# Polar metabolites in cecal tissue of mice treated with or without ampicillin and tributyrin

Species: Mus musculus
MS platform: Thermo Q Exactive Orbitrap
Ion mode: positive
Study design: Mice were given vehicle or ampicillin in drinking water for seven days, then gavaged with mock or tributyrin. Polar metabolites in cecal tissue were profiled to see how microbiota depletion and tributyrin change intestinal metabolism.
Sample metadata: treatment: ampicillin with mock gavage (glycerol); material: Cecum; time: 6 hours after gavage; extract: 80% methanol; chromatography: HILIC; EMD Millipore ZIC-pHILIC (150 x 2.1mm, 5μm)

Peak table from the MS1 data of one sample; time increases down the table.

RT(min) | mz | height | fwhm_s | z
14.77 | 260.053 | 6.9e4 | 11 | -
14.77 | 213.094 | 6.5e4 | 31 | -
14.77 | 85.076 | 5.4e4 | 9 | -
14.78 | 605.288 | 4.3e5 | 19 | 2
14.78 | 768.122 | 3.6e5 | 15 | 1
14.78 | 563.126 | 2.2e5 | 13 | 1
14.78 | 452.044 | 8.7e4 | 17 | 1
14.78 | 585.109 | 8.0e4 | 15 | 1
14.78 | 460.183 | 5.9e4 | 15 | -
14.78 | 632.216 | 5.2e4 | 13 | 1
14.78 | 720.232 | 4.6e4 | 15 | 1
14.80 | 116.070 | 5.9e5 | 115 | 1
14.80 | 133.097 | 2.9e5 | 19 | -
14.80 | 166.086 | 9.1e4 | 56 | -
14.80 | 277.199 | 8.8e4 | 58 | -
14.80 | 164.074 | 8.0e4 | 17 | -
14.80 | 142.123 | 5.2e4 | 34 | -
14.80 | 342.140 | 4.6e4 | 17 | -
14.80 | 216.159 | 4.6e4 | 9 | -
14.81 | 695.133 | 2.9e5 | 13 | 1
14.81 | 455.116 | 2.9e5 | 19 | 1
14.81 | 473.120 | 1.7e5 | 15 | 1
14.81 | 440.146 | 7.5e4 | 19 | 1
14.81 | 592.256 | 4.7e4 | 11 | 1
14.84 | 198.085 | 3.0e5 | 19 | -
14.84 | 115.086 | 2.8e5 | 21 | -
14.84 | 374.066 | 2.3e5 | 17 | -
14.84 | 214.059 | 2.2e5 | 19 | -
14.84 | 114.055 | 2.1e5 | 19 | -
14.84 | 434.187 | 1.4e5 | 15 | -
14.84 | 241.155 | 1.3e5 | 259 | -
14.84 | 160.073 | 1.2e5 | 17 | -
14.84 | 97.028 | 1.1e5 | 10 | -
14.84 | 370.052 | 1.0e5 | 17 | -
14.84 | 180.086 | 7.8e4 | 27 | -
14.84 | 351.198 | 6.6e4 | 15 | -
14.84 | 417.160 | 5.8e4 | 13 | -
14.84 | 426.047 | 5.3e4 | 21 | -
14.84 | 317.095 | 4.8e4 | 15 | -
14.84 | 386.026 | 4.7e4 | 8 | -
14.84 | 717.115 | 7.6e4 | 15 | 1
14.87 | 439.142 | 3.9e5 | 17 | -
14.87 | 104.107 | 3.6e5 | 15 | -
14.87 | 252.108 | 3.4e5 | 21 | -
14.87 | 251.069 | 3.0e5 | 15 | -
14.87 | 255.107 | 7.7e4 | 15 | -
14.87 | 98.060 | 7.3e4 | 44 | -
14.87 | 325.113 | 6.8e4 | 31 | -
14.87 | 126.055 | 6.7e4 | 50 | -
14.87 | 172.097 | 5.9e4 | 17 | -
14.87 | 141.066 | 5.8e4 | 25 | -
14.87 | 230.175 | 5.3e4 | 12 | -
14.87 | 198.076 | 4.7e4 | 12 | -
14.87 | 343.123 | 4.6e4 | 25 | -
14.87 | 532.088 | 5.5e4 | 13 | 1
14.90 | 118.122 | 9.3e4 | 56 | -
14.90 | 146.081 | 8.3e4 | 54 | -
14.90 | 192.050 | 8.0e4 | 19 | -
14.90 | 144.065 | 7.0e4 | 31 | -
14.90 | 177.039 | 6.2e4 | 12 | -
14.90 | 175.083 | 5.8e4 | 13 | -
14.90 | 98.071 | 5.0e4 | 17 | -
14.90 | 318.177 | 4.8e4 | 17 | -
14.90 | 102.066 | 4.8e4 | 42 | -
14.91 | 443.135 | 1.2e5 | 23 | 1
14.91 | 523.147 | 5.6e4 | 12 | 1
14.93 | 205.082 | 5.4e5 | 13 | -
14.93 | 204.087 | 1.9e5 | 17 | -
14.93 | 210.055 | 1.5e5 | 13 | -
14.94 | 655.154 | 1.2e5 | 12 | 1
14.94 | 677.138 | 6.5e4 | 12 | 1
14.94 | 450.178 | 5.5e4 | 13 | 1
14.96 | 206.048 | 2.8e5 | 13 | -
14.96 | 253.122 | 9.3e4 | 61 | -
14.96 | 122.081 | 7.8e4 | 59 | -
14.96 | 250.092 | 6.8e4 | 19 | -
14.96 | 116.107 | 6.4e4 | 21 | -
14.96 | 173.092 | 5.6e4 | 13 | -
14.96 | 139.050 | 5.1e4 | 56 | -
14.96 | 165.112 | 4.8e4 | 13 | -
14.96 | 205.118 | 4.6e4 | 12 | -
14.97 | 503.187 | 6.1e4 | 15 | -
15.00 | 219.097 | 5.1e5 | 13 | 1
15.00 | 179.048 | 4.6e5 | 15 | -
15.00 | 292.156 | 2.5e5 | 21 | -
15.00 | 76.021 | 2.3e5 | 12 | -
15.00 | 276.119 | 2.1e5 | 13 | -
15.00 | 233.059 | 1.6e5 | 12 | -
15.00 | 298.097 | 9.9e4 | 34 | -
15.00 | 76.020 | 9.7e4 | 12 | -
15.00 | 637.159 | 1.9e5 | 13 | 1
15.00 | 659.137 | 4.7e4 | 12 | 1
15.03 | 114.091 | 4.0e5 | 13 | -
15.03 | 162.076 | 1.1e5 | 8 | -
15.03 | 162.022 | 1.0e5 | 13 | -
15.03 | 195.123 | 8.4e4 | 57 | -
15.03 | 256.165 | 7.9e4 | 44 | -
15.03 | 370.134 | 5.9e4 | 13 | -
15.03 | 101.107 | 5.7e4 | 56 | -
15.03 | 115.063 | 5.7e4 | 8 | -
15.03 | 653.130 | 7.2e4 | 13 | 1
15.06 | 88.112 | 5.6e5 | 67 | 1
15.06 | 84.044 | 3.8e5 | 13 | -
15.06 | 309.129 | 1.3e5 | 15 | -
15.06 | 425.044 | 1.1e5 | 12 | -
15.06 | 158.154 | 9.0e4 | 71 | -
15.06 | 291.160 | 8.4e4 | 17 | -
15.06 | 191.111 | 7.1e4 | 56 | -
15.06 | 138.066 | 6.4e4 | 15 | -
15.06 | 117.102 | 6.3e4 | 50 | -
15.07 | 531.137 | 2.4e5 | 15 | 1
15.07 | 812.260 | 8.2e4 | 17 | 1
15.09 | 102.055 | 3.4e5 | 8 | -
15.09 | 184.154 | 1.2e5 | 6 | -
15.09 | 152.628 | 1.2e5 | 8 | -
15.09 | 278.211 | 8.5e4 | 15 | -
15.09 | 168.096 | 6.9e4 | 8 | -
15.10 | 482.198 | 4.5e4 | 15 | 1
15.12 | 59.073 | 3.9e5 | 10 | -
15.12 | 60.081 | 3.7e5 | 119 | -
15.13 | 513.140 | 5.8e5 | 15 | 1
15.13 | 529.114 | 1.7e5 | 13 | 1
15.13 | 535.124 | 4.8e4 | 17 | 1
15.16 | 360.150 | 4.3e5 | 29 | -
15.16 | 124.999 | 3.9e5 | 21 | -
15.16 | 395.161 | 3.8e5 | 21 | -
15.16 | 98.984 | 2.5e5 | 15 | -
15.16 | 159.088 | 2.0e5 | 17 | -
15.16 | 538.782 | 8.3e4 | 23 | -
15.16 | 717.705 | 6.4e4 | 27 | 3
15.19 | 72.979 | 6.1e5 | 8 | -
15.20 | 538.531 | 7.8e4 | 23 | 2
15.22 | 59.073 | 4.0e5 | 8 | -
15.22 | 58.064 | 2.4e5 | 15 | -
15.22 | 259.092 | 2.1e5 | 13 | -
15.23 | 548.172 | 2.0e5 | 15 | 1
15.23 | 534.176 | 5.0e4 | 17 | 1
15.25 | 86.096 | 5.2e5 | 33 | -
15.26 | 469.120 | 5.3e4 | 13 | 1
15.28 | 302.244 | 5.6e5 | 19 | 1
15.28 | 265.072 | 2.3e5 | 56 | -
15.28 | 148.001 | 8.6e4 | 8 | -
15.29 | 490.177 | 2.6e5 | 19 | 1
15.32 | 171.076 | 5.6e5 | 15 | -
15.32 | 149.058 | 4.6e5 | 17 | -
15.32 | 136.064 | 3.6e5 | 13 | -
15.32 | 131.034 | 3.3e5 | 15 | -
15.32 | 175.071 | 3.1e5 | 17 | -
15.32 | 365.105 | 3.1e5 | 19 | -
15.32 | 56.050 | 2.8e5 | 27 | -
15.32 | 153.071 | 2.5e5 | 11 | -
15.32 | 89.055 | 2.3e5 | 17 | -
15.32 | 107.065 | 2.2e5 | 17 | -
15.32 | 85.028 | 1.9e5 | 25 | -
15.32 | 404.175 | 1.6e5 | 23 | -
15.32 | 249.108 | 1.3e5 | 10 | -
15.32 | 189.087 | 1.0e5 | 15 | -
15.32 | 353.108 | 9.2e4 | 8 | -
15.32 | 213.094 | 8.2e4 | 75 | -
15.32 | 317.083 | 8.1e4 | 11 | -
15.32 | 490.226 | 4.9e4 | 17 | -
15.35 | 190.071 | 6.1e5 | 13 | -
15.35 | 381.079 | 2.4e5 | 23 | -
15.35 | 282.099 | 2.4e5 | 67 | -
15.35 | 172.060 | 2.0e5 | 13 | -
15.35 | 277.103 | 1.0e5 | 15 | -
15.35 | 80.049 | 8.3e4 | 30 | -
15.38 | 275.171 | 1.7e5 | 15 | -
15.38 | 262.151 | 1.6e5 | 21 | -
15.38 | 233.150 | 1.6e5 | 17 | -
15.38 | 292.156 | 1.1e5 | 10 | -
15.38 | 267.163 | 1.0e5 | 21 | -
15.38 | 156.042 | 8.6e4 | 13 | -
15.38 | 281.103 | 8.2e4 | 54 | -
15.38 | 159.076 | 6.6e4 | 38 | -
15.38 | 192.024 | 6.3e4 | 8 | -
15.41 | 139.098 | 2.3e5 | 211 | -
15.41 | 115.086 | 2.1e5 | 30 | -
15.41 | 258.110 | 1.3e5 | 32 | -
15.41 | 70.065 | 6.0e4 | 11 | -
15.44 | 256.093 | 6.0e4 | 10 | -
15.44 | 277.095 | 5.1e4 | 31 | -
15.48 | 132.113 | 4.8e5 | 25 | -
15.48 | 274.103 | 1.8e5 | 17 | -
15.48 | 180.086 | 1.6e5 | 21 | -
15.48 | 157.080 | 1.4e5 | 30 | -
15.48 | 289.162 | 1.0e5 | 17 | -
15.48 | 92.070 | 5.9e4 | 129 | -
15.48 | 179.048 | 5.0e4 | 31 | -
15.48 | 710.224 | 2.3e5 | 17 | 1
15.48 | 674.199 | 5.5e4 | 9 | 1
15.48 | 658.243 | 4.8e4 | 11 | -
15.48 | 726.198 | 4.6e4 | 17 | 1
15.51 | 145.119 | 1.2e5 | 17 | -
15.51 | 64.016 | 1.1e5 | 29 | -
15.51 | 126.022 | 9.5e4 | 42 | -
15.51 | 127.039 | 6.7e4 | 15 | -
15.51 | 147.113 | 6.6e4 | 25 | -
15.51 | 133.061 | 4.7e4 | 38 | -
15.51 | 731.181 | 6.9e4 | 17 | 1
